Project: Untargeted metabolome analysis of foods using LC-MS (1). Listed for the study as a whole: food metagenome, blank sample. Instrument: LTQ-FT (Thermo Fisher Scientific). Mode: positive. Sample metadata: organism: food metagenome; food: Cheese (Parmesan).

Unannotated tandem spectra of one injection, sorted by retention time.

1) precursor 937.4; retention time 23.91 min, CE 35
808.4[100] 547.3[100] 654.6[40] 919.5[35] 889.8[29]
565.5[29] 564.5[27] 436.4[24] 914.1[21] 603.4[20]
809.5[18] 790.3[18] 854.0[17] 920.6[15] 773.6[13]
754.3[13] 546.2[12] 373.3[10] 579.4[9] 789.3[7]
591.5[7] 489.1[7] 376.2[6] 661.6[6] 672.4[6]
835.2[5] 771.9[5] 791.7[5]

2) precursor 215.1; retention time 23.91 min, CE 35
116.0[100]

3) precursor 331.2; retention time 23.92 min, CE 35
313.3[100] 166.0[95] 285.3[55] 322.3[38] 317.5[21]
182.0[17] 255.1[16] 314.4[15] 267.2[14] 202.1[14]
233.1[14] 244.2[13] 253.1[13] 210.2[10] 193.0[9]
216.1[8] 287.4[8] 214.3[6] 120.1[5] 243.3[5]
196.1[5] 199.2[5]

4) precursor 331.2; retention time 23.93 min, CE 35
166.0[100] 313.3[25] 216.3[12] 273.3[7] 284.7[6]
297.2[5] 303.9[5] 141.8[4] 147.7[4]

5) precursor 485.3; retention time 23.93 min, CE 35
321.1[100] 388.5[57] 320.3[50] 355.2[35] 440.4[24]
165.9[22] 438.4[21] 371.5[17] 301.2[17] 292.5[11]
247.3[11] 336.6[10] 444.6[9] 311.0[8] 398.3[7]
370.5[7] 372.3[7] 359.3[7] 260.5[6] 244.3[5]
479.7[5] 201.1[5] 469.3[4]

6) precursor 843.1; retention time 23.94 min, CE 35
678.0[100] 575.6[92] 741.9[50] 779.4[38] 523.4[33]
502.2[32] 826.9[27]

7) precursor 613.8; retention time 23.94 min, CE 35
294.0[100] 595.4[22] 448.2[19] 531.0[18] 447.5[17]
449.3[16] 570.4[11] 569.3[10] 596.5[10] 320.2[9]
370.4[9] 539.6[9] 314.2[8] 417.6[6] 247.1[6]
479.8[6] 534.3[6] 276.4[6] 295.3[5] 496.1[5]
405.6[4] 302.2[4] 568.5[4]

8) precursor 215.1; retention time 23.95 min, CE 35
115.9[100]

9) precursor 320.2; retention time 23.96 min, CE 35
201.0[100] 302.2[60] 173.1[10]

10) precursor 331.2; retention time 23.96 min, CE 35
166.0[100] 313.2[15] 218.1[8] 267.2[5] 309.2[4]

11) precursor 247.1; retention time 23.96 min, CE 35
118.0[100] 230.1[56] 229.1[22] 72.0[10] 184.1[8]
201.1[4]

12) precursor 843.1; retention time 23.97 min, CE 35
632.3[100] 833.7[66] 561.1[30] 677.9[29] 744.8[26]
223.5[20] 677.2[15] 807.2[14]

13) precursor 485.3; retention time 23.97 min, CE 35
320.7[100] 202.1[37] 477.3[34] 166.1[33] 259.2[29]
321.7[29] 333.2[29] 260.3[27] 309.2[27] 440.3[26]
441.9[22] 355.0[21] 469.3[19] 412.3[14] 228.1[13]
269.2[12] 283.2[11] 248.6[9] 249.2[9] 147.1[8]
246.1[8] 200.7[6] 373.4[4]

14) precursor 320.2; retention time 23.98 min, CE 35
200.9[100] 302.2[63] 173.1[9]

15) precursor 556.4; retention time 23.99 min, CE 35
391.1[100] 520.9[26] 458.4[13] 312.2[11] 537.7[11]
353.3[10] 411.2[7] 141.4[6] 389.9[6] 493.2[6]
539.0[5] 510.7[5] 519.7[4] 511.9[4]

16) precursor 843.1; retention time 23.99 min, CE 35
498.4[100] 677.4[85] 825.6[69] 648.0[66] 603.3[58]
621.4[54] 760.2[45] 669.5[40] 599.5[35] 810.8[33]
554.9[25] 660.2[23] 695.4[21] 723.7[9]

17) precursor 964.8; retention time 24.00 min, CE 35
799.3[100] 704.7[66] 947.6[54] 844.2[51] 946.6[49]
863.7[48] 800.5[41] 721.7[40] 689.6[36] 789.9[35]
746.7[31] 717.1[30] 797.3[29] 884.2[25] 725.3[23]
889.0[21] 647.3[16] 761.5[14] 918.0[10] 383.0[8]
308.2[5]

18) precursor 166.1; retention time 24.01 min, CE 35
120.1[100] 149.0[11]

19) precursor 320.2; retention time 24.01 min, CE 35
201.0[100] 302.2[61] 173.1[11]

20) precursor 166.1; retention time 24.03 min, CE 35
119.9[100] 149.0[9]

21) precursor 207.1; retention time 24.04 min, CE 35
151.1[100] 189.2[70] 178.9[60] 133.0[49] 144.9[44]
163.4[22] 161.0[11] 95.1[10] 123.2[9] 88.8[8]
190.0[8] 177.2[7] 149.3[7] 175.0[6] 165.9[6]
107.2[6]

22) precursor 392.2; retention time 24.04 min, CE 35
227.1[100] 374.3[62] 166.0[57] 229.2[17] 356.4[13]
261.3[10] 120.0[9] 375.3[5]

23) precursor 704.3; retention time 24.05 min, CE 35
539.0[100] 521.1[88] 694.6[79] 538.0[75] 575.5[52]
353.0[50] 392.3[44] 629.5[39] 586.1[33] 522.3[31]
572.4[31] 494.1[25] 589.4[22] 666.4[21] 274.9[20]
411.0[18] 540.1[16] 228.3[15] 685.3[14] 686.5[12]
640.4[10] 458.1[7] 312.5[7] 369.1[7] 606.8[5]

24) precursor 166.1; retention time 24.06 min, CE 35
120.0[100] 149.0[9]

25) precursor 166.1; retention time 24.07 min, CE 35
121.0[100] 120.1[14] 150.0[10]

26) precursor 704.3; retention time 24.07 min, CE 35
686.3[100] 538.6[85] 539.3[75] 352.5[48] 585.1[47]
664.2[46] 477.4[45] 588.7[38] 540.3[36] 593.5[35]
674.4[28] 589.3[22] 541.3[19] 521.2[18] 571.0[18]
384.2[17] 617.8[14] 551.2[14] 392.4[11] 605.7[10]
476.0[7] 371.0[6]

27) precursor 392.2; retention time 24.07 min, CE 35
227.1[100] 166.0[59] 374.3[44] 356.4[9] 229.2[9]
261.0[6] 120.1[6]

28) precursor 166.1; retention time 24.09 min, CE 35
121.0[100] 120.0[19] 150.0[11]

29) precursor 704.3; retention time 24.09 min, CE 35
539.2[100] 533.5[59] 525.1[38] 587.5[37] 431.0[37]
658.2[36] 392.3[32] 498.1[29] 501.7[28] 650.2[22]
483.3[22] 523.4[21] 685.8[20] 606.1[18] 413.2[17]
203.9[15] 530.4[14] 621.7[14] 555.4[14] 588.7[12]
264.3[11] 578.5[11] 312.2[10] 593.8[9] 559.4[9]
401.7[8] 458.6[7] 457.7[7]

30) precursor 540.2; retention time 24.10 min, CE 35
522.1[100] 521.3[25] 318.0[9] 319.3[5] 204.1[5]
337.1[4]

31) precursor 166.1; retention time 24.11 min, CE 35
121.0[100] 120.1[17] 149.9[11]

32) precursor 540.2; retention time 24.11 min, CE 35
522.2[100] 521.2[24] 318.3[8] 319.2[7] 336.0[6]
337.2[4]

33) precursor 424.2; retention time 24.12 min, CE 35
415.5[100] 367.8[54] 229.1[50] 374.5[47] 359.0[25]
348.3[24] 366.4[18] 368.4[15] 257.1[12] 401.6[8]
365.6[8] 230.2[7] 235.2[7] 301.2[7] 301.9[5]

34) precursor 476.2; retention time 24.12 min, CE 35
458.2[100] 327.2[80] 309.3[71] 441.4[37] 345.3[21]
226.1[18] 310.2[17] 283.3[10] 440.3[10] 292.2[9]
275.2[8] 209.1[7] 291.2[6] 382.2[6] 312.8[4]

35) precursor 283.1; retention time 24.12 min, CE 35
268.0[100] 265.2[86] 182.0[80] 237.1[32] 229.1[18]
250.0[6] 257.2[5]

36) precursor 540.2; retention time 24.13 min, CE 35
522.1[100] 521.1[77] 318.2[16] 335.9[9] 204.1[7]
319.2[7] 337.0[7] 432.2[7]

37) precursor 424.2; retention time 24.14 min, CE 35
415.5[100] 367.9[93] 229.1[75] 374.4[65] 348.3[24]
358.8[20] 366.3[19] 401.4[18] 257.1[16] 301.3[16]
230.3[7] 406.4[7] 359.4[7] 310.3[6] 365.5[6]
344.7[6] 330.3[5]

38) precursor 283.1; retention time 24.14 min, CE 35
268.0[100] 265.1[97] 182.0[92] 237.2[40] 229.2[17]

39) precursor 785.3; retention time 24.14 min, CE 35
766.8[100] 754.7[71] 670.7[62] 768.1[59] 521.2[44]
622.2[36] 760.6[20] 346.5[18]

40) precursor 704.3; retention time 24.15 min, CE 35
644.7[100] 540.1[62] 687.1[59] 480.3[53] 309.1[49]
496.6[35] 670.7[34] 674.4[31] 688.8[27] 556.6[23]
502.6[20] 640.3[20] 378.6[19] 607.1[16] 420.2[14]

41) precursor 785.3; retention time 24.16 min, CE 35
521.2[100] 685.8[79] 539.2[77] 739.3[76] 725.3[76]
656.7[67] 619.7[48] 767.4[48] 584.5[42] 630.6[37]
411.3[28] 382.5[26] 479.9[26] 453.6[24] 714.3[23]
513.5[20] 346.4[19] 740.5[15] 749.4[14]

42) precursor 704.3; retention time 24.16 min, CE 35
540.0[100] 645.5[89] 606.4[78] 613.5[71] 576.1[70]
622.8[68] 199.1[62] 695.5[46] 686.7[36] 589.6[36]
594.2[24] 541.3[23] 674.8[19] 687.7[16] 601.5[16]
262.5[16] 315.4[15]

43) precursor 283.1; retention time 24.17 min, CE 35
182.1[100] 265.1[97] 268.0[94] 237.1[44] 229.2[11]

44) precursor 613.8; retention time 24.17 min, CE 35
593.9[100] 379.2[58] 280.3[53] 313.3[51] 247.2[39]
551.2[29] 596.3[27] 496.4[21] 223.2[19] 347.3[16]
478.2[16] 495.5[11]

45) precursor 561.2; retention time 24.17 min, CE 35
471.2[100] 489.3[78] 358.1[37] 543.2[26] 472.3[23]
268.2[18] 490.4[15] 544.4[6] 359.2[5] 244.2[4]

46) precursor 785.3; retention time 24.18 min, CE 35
538.9[100] 767.7[68] 521.0[64] 768.6[51] 686.1[38]
581.4[33] 713.6[25] 706.2[22] 383.6[20] 741.6[18]
447.2[16] 513.9[14] 431.2[12] 543.5[11] 613.6[11]
559.0[10] 620.4[10] 686.9[9] 638.2[9] 564.6[8]
565.8[8] 765.9[7] 702.7[6] 656.6[6] 417.3[5]

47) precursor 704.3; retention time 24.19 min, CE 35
673.4[100] 647.2[69] 633.3[38] 686.4[30] 687.5[27]
471.4[12]

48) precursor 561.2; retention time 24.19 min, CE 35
471.3[100] 489.3[67] 358.2[32] 543.3[26] 472.3[22]
268.1[17] 490.3[15] 544.3[9] 359.2[6]

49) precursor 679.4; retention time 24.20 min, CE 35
564.5[100] 547.5[50] 551.3[23] 436.3[19] 546.5[18]
661.6[8]

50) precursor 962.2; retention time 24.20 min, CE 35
934.8[100] 719.5[92] 796.4[60] 899.8[53] 797.4[53]
720.6[52] 945.2[49] 924.7[41] 834.5[32] 701.5[24]
889.4[19]

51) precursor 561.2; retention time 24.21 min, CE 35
471.2[100] 489.4[64] 543.3[28] 358.3[27] 268.1[12]
